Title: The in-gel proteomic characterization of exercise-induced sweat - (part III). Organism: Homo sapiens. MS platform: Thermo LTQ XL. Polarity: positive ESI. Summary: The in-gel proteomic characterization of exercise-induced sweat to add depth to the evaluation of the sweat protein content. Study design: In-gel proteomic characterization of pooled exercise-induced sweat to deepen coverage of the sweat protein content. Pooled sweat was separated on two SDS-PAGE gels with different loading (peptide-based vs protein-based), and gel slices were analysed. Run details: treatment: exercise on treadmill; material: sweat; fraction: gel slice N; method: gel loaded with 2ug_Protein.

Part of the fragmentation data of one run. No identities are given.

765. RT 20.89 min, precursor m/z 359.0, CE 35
strong (>30%): 341.0 340.4
medium (5-30%): 270.0 349.9 269.0 342.0 349.1 268.0 271.1 326.9 329.3 359.1 315.0 330.3 343.1
weak (<5%): 287.0 350.8 324.3 323.1

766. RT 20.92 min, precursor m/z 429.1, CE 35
strong (>30%): 341.1
medium (5-30%): 411.1 410.2 358.8 358.0
weak (<5%): 419.6 319.0

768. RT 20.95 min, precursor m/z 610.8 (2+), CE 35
strong (>30%): 873.6 579.0 461.3 1002.6 802.5 673.5 560.4 760.4 348.2
medium (5-30%): 661.3 1017.5 219.0 601.9 888.4 444.3 333.2 443.3 548.3 593.2 315.1 547.5 419.2 742.4 284.2 204.1 570.2 1074.6 984.6

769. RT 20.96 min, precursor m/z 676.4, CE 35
strong (>30%): 658.5 502.4 389.3 270.0 258.2 276.1 512.3 530.5 288.1 401.3 494.2 399.2
medium (5-30%): 628.5 373.2 484.4 240.1 485.4 657.8 243.2 467.3 383.2 372.2 354.1 640.4 371.3 646.4 417.3 356.3

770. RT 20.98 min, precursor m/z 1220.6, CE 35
strong (>30%): 1156.7
weak (<5%): 1202.7

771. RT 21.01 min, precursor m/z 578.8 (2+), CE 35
strong (>30%): 542.4 1083.6
medium (5-30%): 543.1 873.6 560.5 1084.7 561.5 570.1 696.5 673.6 506.8 569.0 461.3 483.1 874.6
weak (<5%): 465.2 211.0 953.5 802.5 382.9 370.0 524.2 256.2

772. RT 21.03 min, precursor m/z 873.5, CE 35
strong (>30%): 673.4 855.4 444.4 856.4 443.4 315.2 560.4
medium (5-30%): 670.4 461.3 333.3 425.4 314.1 854.4 838.4 413.2 642.4 553.6 837.4 652.4 554.3 744.5 542.3 581.2 625.4 424.7 709.5 497.4 441.1

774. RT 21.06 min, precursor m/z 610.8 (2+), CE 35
strong (>30%): 873.6 461.3 1002.6 802.5 578.9 560.4 673.5 760.4 348.2
medium (5-30%): 661.3 602.1 219.1 1017.5 548.4 333.2 888.4 444.4 315.3 443.3 593.2 419.2 547.6 569.6 742.4 284.1 874.7 984.5 542.4

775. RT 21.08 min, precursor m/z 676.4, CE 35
strong (>30%): 658.5 502.5 389.3 258.2 270.0 512.3 530.3 276.1 288.2 494.2 401.3 399.2
medium (5-30%): 657.8 240.1 373.2 484.3 485.2 628.5 243.2 356.3 372.2 381.2 467.3 640.4 371.2 383.3 354.2 353.2

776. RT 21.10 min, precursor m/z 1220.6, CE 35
strong (>30%): 1156.6
medium (5-30%): 1202.6
weak (<5%): 1129.7

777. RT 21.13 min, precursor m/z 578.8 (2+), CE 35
strong (>30%): 542.4 1083.6 560.4 543.0
medium (5-30%): 873.5 561.4 569.7 1084.6 483.1 370.0 568.6 459.0 874.6 673.4 562.2 507.0 461.2 696.4 383.2 443.1 533.5
weak (<5%): 953.5 211.2 284.2 465.1 802.5

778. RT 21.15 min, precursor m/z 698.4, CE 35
strong (>30%): 570.4
medium (5-30%): 552.3 680.5

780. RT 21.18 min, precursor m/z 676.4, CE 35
strong (>30%): 658.5 502.4 389.3 258.1 270.0 276.2 512.4 530.3 401.2 288.1 494.2 399.3
medium (5-30%): 240.1 485.3 657.8 628.4 484.3 373.3 356.2 383.2 467.3 243.2 371.3 417.3 222.1 640.4 381.2 372.2

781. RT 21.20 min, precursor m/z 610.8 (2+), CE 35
strong (>30%): 873.6 578.8 1002.6 461.3 802.5 673.4 560.4 760.4 348.2
medium (5-30%): 661.2 602.0 1017.5 219.0 888.5 548.4 333.2 444.3 547.6 419.2 315.3 443.2 593.4 592.1 984.6 592.8 742.4 483.4 1074.6

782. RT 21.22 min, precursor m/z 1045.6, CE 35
strong (>30%): 1027.7 1028.7 1015.8 1001.6
medium (5-30%): 758.5 1009.7 1010.6 741.6 997.7 521.1 845.6 983.7
weak (<5%): 828.6 634.4 652.4

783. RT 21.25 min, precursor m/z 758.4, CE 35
strong (>30%): 740.6 741.5 714.5
medium (5-30%): 698.5 739.9 480.4 723.5 566.4 567.5 696.5 722.6 584.4 680.4 359.2 601.4 549.3 434.2 724.5 728.6 365.1 479.4 497.4 590.5 548.3 602.3 573.5 521.3 697.6

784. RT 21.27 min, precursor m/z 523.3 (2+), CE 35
strong (>30%): 414.3 505.4 423.3
medium (5-30%): 758.5 379.7 514.3 845.6 590.4 405.6 238.2 504.7 414.9
weak (<5%): 270.1 489.4

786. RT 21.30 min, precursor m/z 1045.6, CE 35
strong (>30%): 1027.7 1028.7 1015.7
medium (5-30%): 1001.7 758.6 1009.7 1010.8 741.5 845.6 521.2 997.7 983.6
weak (<5%): 827.7 698.6 634.3 828.7

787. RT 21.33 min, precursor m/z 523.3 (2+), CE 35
strong (>30%): 414.3 423.3 505.3
medium (5-30%): 758.5 379.8 845.6 590.5 514.5 405.6 238.1
weak (<5%): 376.3 270.1 506.0

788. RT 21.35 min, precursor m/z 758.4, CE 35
strong (>30%): 740.7 741.6 714.5 740.0
medium (5-30%): 698.6 728.5 723.5 480.3 566.3 722.5 696.5 497.3 567.4 680.5 434.1 724.5 584.4 601.4 365.1 549.4 590.4 548.4 521.4 479.4 697.7 710.5 270.2 706.3

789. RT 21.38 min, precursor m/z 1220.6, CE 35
strong (>30%): 1156.6
medium (5-30%): 1202.5

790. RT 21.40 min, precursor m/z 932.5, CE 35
strong (>30%): 914.5 902.5 915.6
medium (5-30%): 888.5 758.6 741.6 896.7 884.7 897.7 698.6 521.4 497.3 827.6 722.8 870.6 503.1
weak (<5%): 879.6 539.4 723.5 566.4

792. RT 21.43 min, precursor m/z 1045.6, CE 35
strong (>30%): 1027.7 1015.8 1028.7
medium (5-30%): 1001.7 758.6 1009.7 997.7 1010.7 741.5 845.5 521.3 983.7 634.4
weak (<5%): 827.6

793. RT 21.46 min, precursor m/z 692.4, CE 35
strong (>30%): 675.4
medium (5-30%): 546.4 518.4 564.4 529.4 658.5 647.5
weak (<5%): 501.3

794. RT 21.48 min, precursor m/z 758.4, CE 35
strong (>30%): 740.6 741.6 714.5
medium (5-30%): 698.6 739.7 480.4 728.6 723.5 497.5 602.5 722.6 566.4 567.4 601.4 696.5 697.8 724.5 584.4 549.4 513.3 738.5 359.3 434.2 737.6 680.4 681.4 383.2 722.0

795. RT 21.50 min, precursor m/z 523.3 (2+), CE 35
strong (>30%): 414.3 505.4
medium (5-30%): 423.3 758.6 514.4 379.8 845.6 590.4 504.8 405.8 503.0 238.2 415.0
weak (<5%): 270.1 513.7 376.3

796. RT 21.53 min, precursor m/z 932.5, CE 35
strong (>30%): 914.7 902.6 915.6
medium (5-30%): 888.6 741.5 913.9 758.6 884.6 896.7 897.7 698.4 521.4 870.6 834.4 723.3 503.3 867.5
weak (<5%): 887.9 722.6 879.7 539.5

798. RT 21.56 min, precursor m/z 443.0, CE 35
strong (>30%): 266.0 426.1 200.1
medium (5-30%): 265.0 425.3 323.1 336.2 232.0 156.0
weak (<5%): 424.2

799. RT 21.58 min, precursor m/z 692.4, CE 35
strong (>30%): 675.6
medium (5-30%): 546.4 518.5 674.8 564.5 529.4 658.5 647.5 501.4 416.3
weak (<5%): 547.3

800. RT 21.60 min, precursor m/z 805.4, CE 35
strong (>30%): 659.3 495.3 787.6 614.3 788.6 478.2 642.5 332.2 786.7 349.1 770.4 311.0
medium (5-30%): 283.2 496.3 315.3 467.2 631.4 588.3 569.3 543.4 425.2 429.2 474.2 479.1 613.7 641.2 769.2 278.2
